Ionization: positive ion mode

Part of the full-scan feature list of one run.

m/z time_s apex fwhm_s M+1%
476.283 651 3.5e1 4 -
278.225 651 2.2e1 5 -
111.523 652 2.2e1 4 -
169.980 652 1.4e1 6 -
117.966 652 7.1e0 4 -
184.988 654 2.3e1 7 -
335.286 654 5.1e0 3 -
147.977 655 3.0e0 5 -
103.954 655 3.0e0 2 -
273.170 655 2.0e0 4 -
112.519 656 1.9e1 3 -
366.385 656 1.1e1 5 -
138.975 656 5.1e0 9 -
101.008 656 4.1e0 3 -
102.101 656 3.0e0 4 -
506.280 657 9.1e0 4 -
100.961 657 5.1e0 6 -
527.252 657 1.4e1 8 -
144.984 658 8.1e0 2 -
117.958 658 1.4e1 2 -
505.270 659 3.3e1 5 -
111.523 659 2.4e1 10 -
284.923 659 9.1e0 4 -
577.275 659 7.8e0 4 -
469.137 659 5.1e0 5 -
487.252 659 3.4e1 4 -
159.971 659 1.4e1 4 -
129.056 659 3.0e0 5 -
101.071 660 9.1e0 7 -
125.963 660 4.1e0 3 -
145.930 660 9.1e0 2 -
660.098 660 2.0e0 5 -
143.960 661 2.1e1 3 -
102.507 661 4.1e0 3 -
126.961 661 3.3e0 4 -
199.991 661 5.2e0 4 -
101.508 662 6.8e0 8 -
469.249 662 1.4e1 6 36
102.015 662 4.1e0 5 -
115.967 663 2.5e1 26 -
112.520 663 1.4e1 7 -
102.033 663 6.1e0 4 -
307.063 663 2.0e0 4 -
128.955 664 3.6e1 33 -
138.979 664 6.1e0 3 -
617.246 665 2.0e0 4 -
116.979 665 2.0e0 3 -
101.072 665 8.1e0 3 -
574.261 665 2.0e0 3 -
139.989 666 3.4e1 13 -
187.960 666 4.1e0 4 -
476.146 666 2.0e0 4 -
334.248 666 2.2e1 4 -
156.996 666 6.3e0 3 -
144.988 666 5.1e0 4 -
111.987 667 1.4e1 4 -
639.212 667 5.1e0 4 -
199.174 667 3.0e0 4 -
184.988 667 2.5e1 15 -
521.974 667 4.1e0 5 -
433.264 667 2.0e0 5 -
154.998 668 1.5e1 8 -
632.222 668 1.4e1 2 -
480.303 668 1.1e1 5 -
114.977 668 6.1e0 4 -
109.102 668 2.0e0 5 -
143.964 668 2.2e1 7 -
182.982 668 2.2e1 5 -
112.522 668 1.6e1 3 -
102.129 668 6.5e0 3 -
213.888 668 6.1e0 3 -
428.921 668 2.0e0 4 -
158.000 669 1.5e1 8 -
158.006 669 9.1e0 5 -
109.521 669 5.1e0 4 -
139.030 669 3.0e0 4 -
172.991 670 4.1e0 2 -
145.928 670 6.1e0 3 -
538.338 671 2.0e0 5 -
635.211 671 1.3e1 3 -
307.197 672 3.0e0 6 -
101.074 673 8.1e0 7 -
354.285 673 1.1e1 4 -
224.005 673 5.1e0 5 -
623.267 673 4.1e0 4 -
569.282 673 3.0e0 4 -
170.980 673 3.0e0 3 -
128.959 674 2.9e1 5 -
130.969 674 2.4e1 39 -
100.015 674 8.1e0 4 -
502.329 674 3.5e0 3 -
155.004 674 1.4e1 6 -
353.281 675 2.8e1 6 -
115.966 675 2.0e1 4 -
497.315 675 1.3e1 2 -
527.242 675 1.7e1 5 -
130.011 675 1.0e1 5 -
101.508 675 5.8e0 3 -
337.288 676 2.1e1 4 -
111.983 676 1.5e1 10 -
636.178 678 3.0e0 3 -
440.286 678 2.0e0 5 -
200.005 678 2.0e0 5 -
559.193 679 1.5e1 4 -
470.247 680 2.6e1 4 -
336.263 680 2.4e1 4 -
186.965 680 3.6e1 12 -
507.277 680 2.1e1 9 -
580.292 680 1.5e1 4 -
112.521 680 1.2e1 5 -
117.959 680 1.0e1 15 -
597.326 681 3.0e0 7 -
482.360 682 8.4e0 5 -
508.280 682 5.1e0 5 -
113.021 682 1.4e1 4 -
619.271 682 1.3e1 8 -
288.634 682 1.1e1 5 -
354.285 683 7.1e0 2 -
635.204 683 2.1e1 7 -
261.226 683 9.1e0 4 -
125.971 683 7.8e0 3 -
633.225 684 2.0e1 4 -
471.259 684 7.1e0 5 -
580.285 684 2.1e1 5 -
559.184 684 1.3e1 5 -
101.510 685 1.0e1 4 -
488.256 685 1.8e1 4 -
632.216 686 1.3e1 9 -
110.520 686 4.1e0 6 -
110.022 686 2.4e1 4 -
224.001 686 1.0e1 4 -
111.980 686 9.1e0 7 -
271.066 686 6.1e0 5 -
633.210 687 2.1e1 5 -
101.009 687 7.0e0 5 -
126.963 687 4.1e0 5 -
130.015 687 5.1e0 5 -
109.027 687 4.1e0 3 -
184.992 688 2.6e1 9 -
145.952 688 1.6e1 6 -
158.007 688 1.4e1 4 -
489.278 688 1.2e1 4 -
497.310 688 1.1e1 3 -
334.249 688 9.1e0 5 -
100.015 688 8.0e0 7 -
601.285 689 8.1e0 3 -
112.518 689 1.6e1 3 -
109.525 689 4.1e0 4 -
140.964 690 7.1e0 4 -
337.280 691 3.7e1 9 -
537.304 691 2.1e1 9 -
505.254 691 9.1e0 3 -
172.004 691 5.1e0 3 -
110.020 691 3.0e1 7 -
333.244 691 2.8e1 5 -
236.942 691 5.1e0 7 -
379.302 692 3.0e0 4 -
560.386 692 3.0e0 4 -
166.996 692 2.0e0 4 -
507.274 692 1.9e1 6 -
112.523 693 1.7e1 7 -
108.962 693 4.1e0 4 -
508.296 693 3.0e0 6 -
139.465 693 2.0e0 4 -
139.991 694 3.3e1 23 -
143.965 694 2.6e1 9 -
619.273 694 1.0e1 5 -
128.956 694 2.6e1 8 -
113.017 694 2.6e1 13 -
140.994 694 2.1e1 5 -
636.188 694 5.8e0 3 -
241.206 694 4.1e0 4 -
500.272 694 3.0e0 5 -
160.979 694 3.0e0 3 -
130.022 695 4.4e0 3 -
263.233 695 4.1e0 4 -
333.250 695 3.2e1 4 -
114.970 695 4.1e0 4 -
114.021 696 6.1e0 3 -
146.979 696 5.1e0 4 -
110.948 696 2.0e0 2 -
159.973 696 9.1e0 6 -
128.953 697 3.1e1 7 -
452.250 697 1.1e1 6 -
652.242 697 4.1e0 5 -
313.921 697 4.1e0 2 -
488.258 698 1.5e1 3 -
563.208 698 7.1e0 4 -
140.998 698 2.2e1 4 -
619.276 698 1.0e1 3 -
145.928 698 1.0e1 6 -
229.054 698 6.0e0 6 -
651.205 699 6.1e0 5 -
110.520 699 5.1e0 10 -
158.008 699 1.5e1 5 -
579.287 700 2.0e1 5 56
165.989 700 1.0e1 8 -
102.093 700 6.1e0 4 -
520.166 700 4.1e0 3 -
185.986 700 3.0e0 5 -
